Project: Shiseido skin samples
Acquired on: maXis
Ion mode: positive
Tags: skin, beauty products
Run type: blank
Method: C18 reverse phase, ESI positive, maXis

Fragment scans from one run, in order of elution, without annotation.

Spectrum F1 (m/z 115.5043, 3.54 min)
tall, > 25 %: 97.0067 99.0045 115.5038. medium, 5–25 %: 95.0683.

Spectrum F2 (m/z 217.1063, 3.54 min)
tall, > 25 %: 217.1053. medium, 5–25 %: 84.9576 109.0983 152.0773 187.9564 188.9716 198.9572 207.0798. short, ≤ 5 %: 160.1804.

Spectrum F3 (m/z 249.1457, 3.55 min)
tall, > 25 %: 239.9397 249.1457. medium, 5–25 %: 171.0963 175.0299 205.0593 212.0300 214.9130 215.1394 223.0959 223.9228 231.1046 232.9252 233.2228 240.9336.

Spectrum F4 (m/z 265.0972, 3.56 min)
tall, > 25 %: 265.0948. medium, 5–25 %: 229.0711 247.0852 248.0877. short, ≤ 5 %: 152.0699 176.9146 183.0726 208.0963 211.0601 235.0826 247.1947 248.9440 249.1491 256.9284.

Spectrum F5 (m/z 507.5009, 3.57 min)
tall, > 25 %: 498.4923 507.4998. medium, 5–25 %: 109.1038 167.0695 278.1484 279.1790 285.8252 319.9466 367.8350 386.4767 410.7693 446.2695 456.1350 498.6508.

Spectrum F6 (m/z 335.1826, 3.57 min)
tall, > 25 %: 335.1835. medium, 5–25 %: 117.0707 185.0900 228.1196 234.8625 247.1027 255.0592 257.0917 264.8445 277.0826 278.9253 306.7678 323.0690 326.0882.

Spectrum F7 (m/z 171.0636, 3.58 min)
tall, > 25 %: 134.9437 151.9863 171.0615. medium, 5–25 %: 89.0408 107.9998 113.9662 133.9766 136.9376 152.9547 155.0932 168.0169.

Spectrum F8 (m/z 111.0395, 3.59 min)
tall, > 25 %: 79.0172 97.0271 99.0151 109.0389. medium, 5–25 %: 74.9732 87.9063 88.0237 91.0266 91.0603 100.0138.

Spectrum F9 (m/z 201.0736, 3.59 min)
tall, > 25 %: 176.9759 194.9891 201.0728. medium, 5–25 %: 158.0629 173.0188 173.9281 174.9838 184.9659 191.9409 193.9448 195.0416. short, ≤ 5 %: 187.9720.

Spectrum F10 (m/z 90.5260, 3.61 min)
tall, > 25 %: 79.0168 88.0235.

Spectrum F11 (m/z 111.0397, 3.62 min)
tall, > 25 %: 74.9743 87.0010 88.0248 97.0095 100.0319. medium, 5–25 %: 75.9424.

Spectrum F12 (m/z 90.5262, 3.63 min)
tall, > 25 %: 88.0253.

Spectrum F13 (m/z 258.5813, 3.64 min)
tall, > 25 %: 91.0880 119.0008 161.0595 187.0064 206.9775 223.0634 228.0809 229.0629 238.0666 239.0902 247.0713 249.0799 254.9188 256.0816.

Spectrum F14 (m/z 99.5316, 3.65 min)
tall, > 25 %: 79.0193 88.0233 97.0290. medium, 5–25 %: 80.9863 87.0068 96.9761.

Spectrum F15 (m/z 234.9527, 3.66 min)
tall, > 25 %: 198.9293 201.1231 234.9525. medium, 5–25 %: 109.1014 129.0232 129.0517 129.0900 135.0367 182.0369 193.9444 208.9283 216.9508 225.1225 225.9973.

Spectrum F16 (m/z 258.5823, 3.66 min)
tall, > 25 %: 161.0795 185.0390 194.0965 207.0074 209.1027 221.0367 221.1151 235.0310 235.1230 240.0972 241.1062 249.0897 250.1127 256.0831.

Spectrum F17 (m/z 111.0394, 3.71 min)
tall, > 25 %: 74.9766 79.0188 80.0188 88.0221 111.0369. medium, 5–25 %: 99.0096.

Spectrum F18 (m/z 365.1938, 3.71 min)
tall, > 25 %: 365.1926. medium, 5–25 %: 127.0713 167.0724 247.1349 249.1508 265.1400 286.1860 289.1074 291.8623 295.0847 295.1132 309.1058 327.8776 363.2128.

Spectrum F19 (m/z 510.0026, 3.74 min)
tall, > 25 %: 451.4913 498.4890 507.5052. medium, 5–25 %: 192.0724 285.0115 291.0115 304.1939 335.0576 363.3659 420.8177 456.1119 498.9995 500.4909 507.2390.

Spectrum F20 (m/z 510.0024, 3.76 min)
tall, > 25 %: 498.4929 507.4973 508.0065. medium, 5–25 %: 240.0355 281.0920 349.1118 388.4655 404.4888 426.1262 431.1145 480.4808 482.4737 499.0041 507.2798.

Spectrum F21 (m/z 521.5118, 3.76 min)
tall, > 25 %: 236.0494 256.9648 410.3660 498.4776 507.4983. medium, 5–25 %: 203.0968 283.0583 339.9799 347.1479 376.0881 431.1026 457.1432 505.0876 510.0010.

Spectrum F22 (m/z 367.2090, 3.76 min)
tall, > 25 %: 365.1896 367.2086. medium, 5–25 %: 99.0443 126.9472 127.0719 205.1198 212.9632 230.9255 283.0086 302.8424 312.8497 318.8793 332.1908 350.8654.

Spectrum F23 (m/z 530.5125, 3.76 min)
tall, > 25 %: 123.0468 266.0652 271.9226 411.1230 498.4854 507.4921. medium, 5–25 %: 274.0357 399.4799 404.4920 425.0988 491.0042 492.2013 512.9858 526.6705.

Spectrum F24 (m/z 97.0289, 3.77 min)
tall, > 25 %: 97.0078. medium, 5–25 %: 97.0326.

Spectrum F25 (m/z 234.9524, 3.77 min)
tall, > 25 %: 234.9507. medium, 5–25 %: 139.1154 160.9388 175.9347 184.9418 200.9443 203.0689 212.9297 213.0791 216.9482 217.1083 219.9359 221.0613 223.1399.

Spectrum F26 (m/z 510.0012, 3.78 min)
tall, > 25 %: 451.4924 498.4987 507.4912 507.9991. medium, 5–25 %: 181.0525 339.9781 411.6707 447.8477 454.8085 480.4696 491.3667 499.1223 507.2623 508.2580.

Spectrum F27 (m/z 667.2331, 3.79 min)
tall, > 25 %: 667.2352. medium, 5–25 %: 136.0845 177.0650 347.0874 351.2124 410.0999 420.0887 433.7747 440.1454 441.1370 494.6006 543.1626 593.0837 629.8710.

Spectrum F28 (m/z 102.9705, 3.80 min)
tall, > 25 %: 84.9604. medium, 5–25 %: 88.0220 88.2089 97.0272.

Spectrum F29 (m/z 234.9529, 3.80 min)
tall, > 25 %: 234.9513. medium, 5–25 %: 98.9775 114.0300 178.0470 181.0374 188.0834 195.0783 198.1026 198.9326 199.9366 208.0348 214.9888 215.1099 218.1499.

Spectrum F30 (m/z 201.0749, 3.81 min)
tall, > 25 %: 201.0738. medium, 5–25 %: 85.1012 113.0229 134.0264 159.0448 159.9677 159.9833 165.9193 182.9819 184.9731 194.9166 194.9853 197.0925 198.0020.

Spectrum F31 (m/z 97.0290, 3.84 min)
tall, > 25 %: 89.5011.

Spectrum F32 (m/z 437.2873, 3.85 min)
tall, > 25 %: 437.2866. medium, 5–25 %: 192.0798 261.0628 280.0847 283.8914 357.1311 363.1717 364.2437 379.2137 396.1141 435.2423 435.2679. short, ≤ 5 %: 155.0337 263.0650.

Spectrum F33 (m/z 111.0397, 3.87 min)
tall, > 25 %: 88.0249 91.0266 96.0079 97.0311 100.0362 109.0401. medium, 5–25 %: 99.8921.

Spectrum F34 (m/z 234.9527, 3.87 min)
tall, > 25 %: 198.9332 234.9517. medium, 5–25 %: 119.0878 175.0748 185.0586 199.0557 199.9248 216.9367 217.9377 223.1071 225.1164 225.1356.

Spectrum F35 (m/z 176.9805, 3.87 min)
tall, > 25 %: 176.9789. medium, 5–25 %: 126.0595 140.9581 157.9655 158.0003 158.9762 159.1018 167.0177.

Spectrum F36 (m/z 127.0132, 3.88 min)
tall, > 25 %: 84.9604 97.9911 102.9715 127.0101. medium, 5–25 %: 89.9412 89.9605 99.0037. short, ≤ 5 %: 118.0200.

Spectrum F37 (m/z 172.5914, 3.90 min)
tall, > 25 %: 95.0839 115.9676 124.9722 134.9814 142.9935 152.0757 153.9700 160.0726 163.9627 170.9567.

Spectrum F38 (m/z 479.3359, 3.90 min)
tall, > 25 %: 251.1617. medium, 5–25 %: 252.1656 423.6782 477.2517. short, ≤ 5 %: 250.1520 284.0883 323.8644 389.3256 441.1381 447.1441.

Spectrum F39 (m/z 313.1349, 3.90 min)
tall, > 25 %: 167.0461 179.0910 210.0792 211.1353 224.1073 232.0640 255.0611 269.1282 278.9062 283.1021 294.9236 295.1164 296.0695 313.1312.

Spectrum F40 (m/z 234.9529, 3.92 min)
tall, > 25 %: 234.9523. medium, 5–25 %: 107.0820 133.0339 164.0806 173.0640 177.0873 181.0364 185.9182 198.9270 199.9271 203.9584 209.0725 216.9714 227.9692.

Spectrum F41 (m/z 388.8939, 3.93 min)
tall, > 25 %: 145.0041 263.8821 284.1246 288.0880 293.9083 301.9023 314.8547 334.8569 352.8700 357.9336 368.8766 370.8805 386.8905 388.8900.

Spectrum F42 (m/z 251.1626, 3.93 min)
tall, > 25 %: 251.1625. medium, 5–25 %: 216.9427 234.9528. short, ≤ 5 %: 123.0376 156.9734 170.9259 198.9304 207.0629 214.9239 228.9565 231.9251 232.9354 233.1458 241.0972.

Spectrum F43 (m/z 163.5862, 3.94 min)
tall, > 25 %: 105.0386 125.9973 138.9879 142.9830 144.9944 145.9998 152.0794 161.0853. medium, 5–25 %: 117.9703.

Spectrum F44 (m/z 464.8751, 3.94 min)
tall, > 25 %: 237.1167 245.0858 323.8532 368.8953 374.8196 392.8318 410.8411 415.5034 415.8544 428.8497 446.8682 447.8577 463.2303 463.2620.

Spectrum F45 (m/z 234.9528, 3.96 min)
tall, > 25 %: 216.9436 234.9510. medium, 5–25 %: 162.9557 179.0191 185.0818 199.1216 207.1025 211.9928 217.1856 217.9453 223.1002 224.9326 226.1180 233.1284.

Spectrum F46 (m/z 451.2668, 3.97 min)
tall, > 25 %: 449.2506 451.2652. medium, 5–25 %: 163.0740 223.1061 224.0323 251.1209 265.1329 295.7173 322.8780 332.1200 391.0831 393.2230 401.0862 449.2863.

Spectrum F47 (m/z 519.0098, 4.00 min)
tall, > 25 %: 498.4945 507.4959. medium, 5–25 %: 137.0592 149.0957 204.0689 267.0774 271.0963 339.9837 426.4748 442.4808 460.5021 480.9967 498.9930 508.0041.

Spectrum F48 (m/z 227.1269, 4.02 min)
tall, > 25 %: 227.1266. medium, 5–25 %: 124.9870 131.0424 165.0902 184.9643 186.1003 186.9306 196.0896 206.0704 207.1051 209.0776 209.1549 209.9585 214.0815.

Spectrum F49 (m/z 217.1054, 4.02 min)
tall, > 25 %: 217.1058. medium, 5–25 %: 105.0322 123.0100 140.9230 182.0128 198.9563 215.1583. short, ≤ 5 %: 162.9327 167.0271 170.9704 199.7719.

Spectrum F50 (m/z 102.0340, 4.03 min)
tall, > 25 %: 79.0167 84.9611 88.0185 89.0260 97.0273.

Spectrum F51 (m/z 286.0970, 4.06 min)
tall, > 25 %: 263.0797 286.0972. medium, 5–25 %: 165.0576 181.0522 209.0564 219.0915 223.0493 228.7868 236.0988 245.0701 246.9126 256.0989 264.0863 281.0943.

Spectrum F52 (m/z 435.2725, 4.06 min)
tall, > 25 %: 435.2693. medium, 5–25 %: 177.1086 244.9084 294.0818 335.1835 366.8857 378.2365 415.2130 433.2562. short, ≤ 5 %: 168.0534 178.0616 276.8378 407.1239 417.2664.

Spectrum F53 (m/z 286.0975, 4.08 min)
tall, > 25 %: 263.0807 286.0940. medium, 5–25 %: 103.0524 177.0058 179.0389 209.1531 228.0645 230.9292 259.0891 266.9591 273.0106 274.9030 281.0911 284.1495.

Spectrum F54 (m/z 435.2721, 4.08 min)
tall, > 25 %: 435.2726. medium, 5–25 %: 251.1223 378.2309 433.2151 433.2573. short, ≤ 5 %: 271.9116 343.0281 361.1748 377.1864 377.2342 386.1154 398.8327 426.4076 429.1221.

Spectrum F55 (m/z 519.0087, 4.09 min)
tall, > 25 %: 498.4927 507.4984 509.9928. medium, 5–25 %: 283.1555 309.0759 330.9685 395.4838 456.0505 499.5132 507.9815 509.2467 517.2786 517.3124 519.0106.

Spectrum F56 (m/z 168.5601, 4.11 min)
tall, > 25 %: 86.9744 105.0330 147.0289. medium, 5–25 %: 152.9547.

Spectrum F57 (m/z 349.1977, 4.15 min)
tall, > 25 %: 349.1968. medium, 5–25 %: 111.0819 143.0527 155.1053 164.0802 195.0584 195.1378 262.1541 277.2141 297.8445 299.9041 323.3806 331.1891 333.1747.

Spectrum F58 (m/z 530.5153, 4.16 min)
tall, > 25 %: 188.1477 233.1180 272.8880 292.9875 313.1276 361.1284 361.1961 376.1268 428.8422 448.3445 498.5010 498.9966 507.5231 514.1924.

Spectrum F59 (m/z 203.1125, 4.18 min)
tall, > 25 %: 155.9648 172.1134 184.9680 193.9489 194.1072 203.1106. medium, 5–25 %: 123.0388 129.0381 150.0637 167.1030 169.0545 186.0754 193.0308 197.0448.

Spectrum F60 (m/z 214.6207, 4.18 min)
tall, > 25 %: 131.0821 151.0755 162.0997 169.0555 170.9631 174.9669 176.1154 194.1079 194.1344 195.1387 196.1401 203.1154 213.1123. medium, 5–25 %: 142.0600.

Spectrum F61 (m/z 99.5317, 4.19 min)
tall, > 25 %: 79.0156 88.0227 97.0305 98.0249.

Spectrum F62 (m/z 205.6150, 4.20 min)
tall, > 25 %: 94.0775 145.0931 157.0304 163.0725 164.0452 164.0975 170.9674 176.0946 181.0499 185.0970 188.0728 194.1064 197.0869. medium, 5–25 %: 173.0563.

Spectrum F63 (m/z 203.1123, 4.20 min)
tall, > 25 %: 121.0642 147.9115 169.9462 184.9713 185.9825 193.9309 194.1020. medium, 5–25 %: 156.9784 162.9266 203.1086.

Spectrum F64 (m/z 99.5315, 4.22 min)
tall, > 25 %: 88.0229 97.0305. medium, 5–25 %: 96.0129 97.0043.

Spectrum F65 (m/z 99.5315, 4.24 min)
tall, > 25 %: 79.0186 88.0234 97.0292. medium, 5–25 %: 82.0127 89.0226.

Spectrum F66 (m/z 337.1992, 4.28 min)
tall, > 25 %: 210.1062 291.1535 299.8957 337.1966. medium, 5–25 %: 169.0595 174.0144 175.1100 181.0172 236.0027 245.0770 312.9265 315.9152 335.1810 335.2222.

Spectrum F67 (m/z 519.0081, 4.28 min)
tall, > 25 %: 498.4875 499.0029 507.4966. medium, 5–25 %: 251.1285 267.1589 327.0940 347.0992 387.7849 405.4893 447.1639 452.5298 499.2940 517.2629 517.2985.

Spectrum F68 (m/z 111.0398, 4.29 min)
tall, > 25 %: 87.0041 87.9978 88.0240 95.0281 97.0299 100.0343.

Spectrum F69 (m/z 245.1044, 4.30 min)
tall, > 25 %: 112.9903 125.0961 193.9450 214.1058 217.0697 231.0506 232.9269 236.0957 236.1238 245.1020. medium, 5–25 %: 167.1057 207.0498 225.0466 231.9454.

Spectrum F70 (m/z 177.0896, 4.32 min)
tall, > 25 %: 143.9633 177.0900. medium, 5–25 %: 158.9677 164.9779.

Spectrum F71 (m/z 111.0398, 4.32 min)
tall, > 25 %: 79.0227 87.0065 88.0236 97.0271 100.0337. medium, 5–25 %: 99.0107 99.9747. short, ≤ 5 %: 97.1139.

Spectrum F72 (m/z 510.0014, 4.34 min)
tall, > 25 %: 305.1298 498.4963 507.4987. medium, 5–25 %: 163.0137 167.0703 218.9990 306.0306 343.8099 428.2921 447.2645 467.1346 484.7965 498.9963 507.2678.

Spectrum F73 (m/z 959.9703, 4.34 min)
tall, > 25 %: 429.3872 502.1732 749.7249 959.9609. medium, 5–25 %: 434.0697 475.1239 499.1216 568.1326 673.6823 690.4814 724.1995 783.2567 812.2514 957.9979.

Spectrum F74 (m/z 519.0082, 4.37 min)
tall, > 25 %: 498.4967 507.4988 517.3060. medium, 5–25 %: 135.1181 139.0408 294.0922 317.1902 389.2334 410.2968 465.8429 507.9928 516.4965 517.2304 517.2727.

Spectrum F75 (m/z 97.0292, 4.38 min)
tall, > 25 %: 78.9980.

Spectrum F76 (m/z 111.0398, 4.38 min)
tall, > 25 %: 88.0214 91.9652 97.0270 99.0090.

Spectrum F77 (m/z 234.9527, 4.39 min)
tall, > 25 %: 84.9590 113.0596 152.0840 174.9249 182.9380 215.0518 227.1286 231.1142 234.9559. medium, 5–25 %: 180.9211 189.0388 198.9215 200.9455 216.0457.

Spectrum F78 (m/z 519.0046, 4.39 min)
tall, > 25 %: 498.4931 507.5011 517.2770. medium, 5–25 %: 281.1022 325.9847 359.2672 386.9794 395.4794 467.4519 471.1383 488.1530 511.0066 516.5020 517.3259.

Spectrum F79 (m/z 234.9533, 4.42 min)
tall, > 25 %: 234.9535. medium, 5–25 %: 119.0879 136.0841 149.0175 157.1199 166.9235 182.9362 191.1136 215.1022 217.0746 217.9454 233.0855.

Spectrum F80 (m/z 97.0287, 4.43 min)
tall, > 25 %: 78.9979.

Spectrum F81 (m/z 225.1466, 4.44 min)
tall, > 25 %: 225.1437. medium, 5–25 %: 151.0263 151.1138 164.9244 164.9596 184.2085 186.0740 189.1221 200.9443 202.9875 207.0972 207.9574 211.0613 212.1198.

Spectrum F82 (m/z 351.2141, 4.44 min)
tall, > 25 %: 349.2054 351.2167. medium, 5–25 %: 191.0825 203.0550 250.1117 272.8892 276.0667 297.1508 316.9044 320.0871 324.3774 331.1642 349.1756 349.2372.

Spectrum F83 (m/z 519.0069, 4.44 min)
tall, > 25 %: 275.1383 285.0621 304.0821 375.1779 393.3356 451.4579 480.4833 495.4893 498.4955 498.9937 507.5042 510.0136 517.2784 517.3109.

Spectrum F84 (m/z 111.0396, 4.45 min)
tall, > 25 %: 77.9995 79.0173 88.0242 100.0356. medium, 5–25 %: 87.0043 92.9860.

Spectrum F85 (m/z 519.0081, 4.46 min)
tall, > 25 %: 490.1649 498.4929 507.4961 507.9965 517.0255 517.3043. medium, 5–25 %: 151.0770 292.1613 320.1862 395.4819 411.2396 445.3761 482.2930 490.4084.

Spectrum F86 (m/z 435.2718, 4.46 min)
tall, > 25 %: 433.2580 435.2727. medium, 5–25 %: 133.0977 181.0500 235.0960 241.9321 277.1829 291.1587 297.0709 313.8088 395.8394 415.2501 418.1944 433.2211.

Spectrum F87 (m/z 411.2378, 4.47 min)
tall, > 25 %: 409.1909 411.2338. medium, 5–25 %: 99.0783 139.1102 175.1047 183.1273 216.0612 237.1154 310.9116 316.8512 368.8839 370.8807 385.1430 390.3745.

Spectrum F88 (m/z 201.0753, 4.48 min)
tall, > 25 %: 201.0757. medium, 5–25 %: 113.0915 151.9241 153.0229 157.9318 159.9656 164.9797 165.9336 177.9533 182.9846 183.0132 184.9792 191.9504 194.9747.

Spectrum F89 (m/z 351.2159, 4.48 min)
tall, > 25 %: 351.2117. medium, 5–25 %: 165.0696 175.0785 194.0403 236.9456 256.0757 275.0832 282.7468 293.8764 311.8932 331.3917 333.9230 339.0440 349.1959.

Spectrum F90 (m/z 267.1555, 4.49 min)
tall, > 25 %: 248.9403 267.1568. medium, 5–25 %: 138.0428 150.0822 156.0482 183.0841 198.0930 207.0225 209.0954 214.9226 230.9315 247.1048 249.9369 250.9344.

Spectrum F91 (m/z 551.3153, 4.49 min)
tall, > 25 %: 549.3015 549.3792 551.3190. medium, 5–25 %: 167.0589 177.0591 245.8978 250.9762 335.1894 380.2164 421.2650 484.4891 519.2615 524.8328 549.2582.
